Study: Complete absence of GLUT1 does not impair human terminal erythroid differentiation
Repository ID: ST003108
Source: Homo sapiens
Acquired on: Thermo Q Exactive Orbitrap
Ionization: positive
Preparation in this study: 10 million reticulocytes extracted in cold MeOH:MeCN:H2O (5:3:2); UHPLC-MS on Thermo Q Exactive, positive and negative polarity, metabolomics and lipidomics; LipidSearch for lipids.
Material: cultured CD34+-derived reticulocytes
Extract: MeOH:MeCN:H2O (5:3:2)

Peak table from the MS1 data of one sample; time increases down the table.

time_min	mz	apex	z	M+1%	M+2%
0.08	152.047	7.2e3	-	-	-
0.08	101.012	6.0e3	-	-	-
0.09	68.050	8.8e3	-	-	-
0.09	139.050	7.6e3	-	-	-
0.10	538.163	7.7e3	-	-	-
0.10	434.169	6.9e3	-	-	-
0.11	142.948	7.2e3	-	-	-
0.13	183.138	9.2e3	-	-	-
0.13	221.084	9.1e3	-	-	-
0.13	123.041	8.3e3	-	-	-
0.13	182.118	8.2e3	-	-	-
0.13	630.191	7.9e3	-	-	-
0.13	153.959	7.1e3	-	-	-
0.14	86.506	6.7e3	-	-	-
0.15	597.135	7.5e3	-	-	-
0.15	174.957	7.4e3	-	-	-
0.15	362.985	6.9e3	-	-	-
0.16	111.010	7.8e3	-	-	-
0.16	185.117	7.4e3	-	-	-
0.17	139.050	7.1e3	-	-	-
0.17	169.159	7.0e3	-	-	-
0.17	183.962	6.6e3	-	-	-
0.18	156.982	7.4e3	-	-	-
0.18	124.957	6.6e3	-	-	-
0.19	77.002	8.2e3	-	-	-
0.20	119.086	6.7e3	-	-	-
0.20	193.122	6.2e3	-	-	-
0.20	538.163	7.6e3	-	-	-
0.20	79.055	7.0e3	-	-	-
0.21	195.138	8.0e3	-	-	-
0.21	131.951	6.5e3	-	-	-
0.22	155.967	8.4e3	-	-	-
0.22	84.090	7.3e3	-	-	-
0.22	380.255	6.9e3	-	-	-
0.23	256.263	6.3e3	-	-	-
0.24	117.091	6.8e3	-	-	-
0.24	164.001	6.6e3	-	-	-
0.25	154.097	7.9e3	-	-	-
0.26	90.009	1.4e4	-	-	-
0.26	91.028	1.0e4	-	-	-
0.26	97.009	7.6e3	-	-	-
0.26	159.084	9.8e3	-	-	-
0.26	151.950	9.7e3	-	-	-
0.26	156.975	8.3e3	-	-	-
0.26	164.930	7.2e3	-	-	-
0.26	521.135	6.8e3	-	-	-
0.26	322.077	6.2e3	-	-	-
0.27	276.897	8.0e3	-	-	-
0.27	289.201	6.7e3	-	-	-
0.28	149.953	1.6e4	-	-	-
0.28	195.101	1.1e4	-	-	-
0.28	70.074	8.3e3	-	-	-
0.28	152.962	7.2e3	-	-	-
0.29	224.067	8.6e3	-	-	-
0.29	123.965	7.5e3	-	-	-
0.29	119.086	7.1e3	-	-	-
0.29	183.962	7.0e3	-	-	-
0.29	110.105	5.9e3	-	-	-
0.29	556.172	5.8e3	-	-	-
0.30	362.985	7.8e3	-	-	-
0.30	187.134	7.7e3	-	-	-
0.30	152.071	7.3e3	-	-	-
0.30	259.112	7.1e3	-	-	-
0.30	209.190	6.8e3	-	-	-
0.30	211.133	6.7e3	-	-	-
0.31	111.010	8.7e3	-	-	-
0.32	193.122	7.1e3	-	-	-
0.32	184.969	6.6e3	-	-	-
0.33	117.091	8.0e3	-	-	-
0.33	142.086	8.0e3	-	-	-
0.33	106.050	7.0e3	-	-	-
0.34	152.047	6.3e3	-	-	-
0.35	135.081	9.1e3	-	-	-
0.36	113.941	9.6e3	-	-	-
0.36	137.060	7.9e3	-	-	-
0.36	81.015	7.4e3	-	-	-
0.36	138.980	6.8e3	-	-	-
0.36	597.134	5.9e3	-	-	-
0.37	596.136	8.9e3	-	-	-
0.37	225.016	8.0e3	-	-	-
0.37	172.170	7.7e3	-	-	-
0.37	154.097	6.6e3	-	-	-
0.38	100.088	8.2e3	-	-	-
0.38	259.112	7.6e3	-	-	-
0.38	181.122	7.6e3	-	-	-
0.38	132.066	7.0e3	-	-	-
0.39	182.118	9.8e3	-	-	-
0.39	122.060	8.2e3	-	-	-
0.39	146.081	7.8e3	-	-	-
0.39	68.050	8.6e3	-	-	-
0.39	115.038	7.8e3	-	-	-
0.39	111.117	7.8e3	-	-	-
0.39	126.066	7.3e3	-	-	-
0.40	97.029	8.2e3	-	-	-
0.40	86.085	7.6e3	-	-	-
0.40	269.247	7.4e3	-	-	-
0.40	221.084	7.2e3	-	-	-
0.40	307.212	7.0e3	-	-	-
0.42	183.962	7.7e3	-	-	-
0.42	135.970	7.6e3	-	-	-
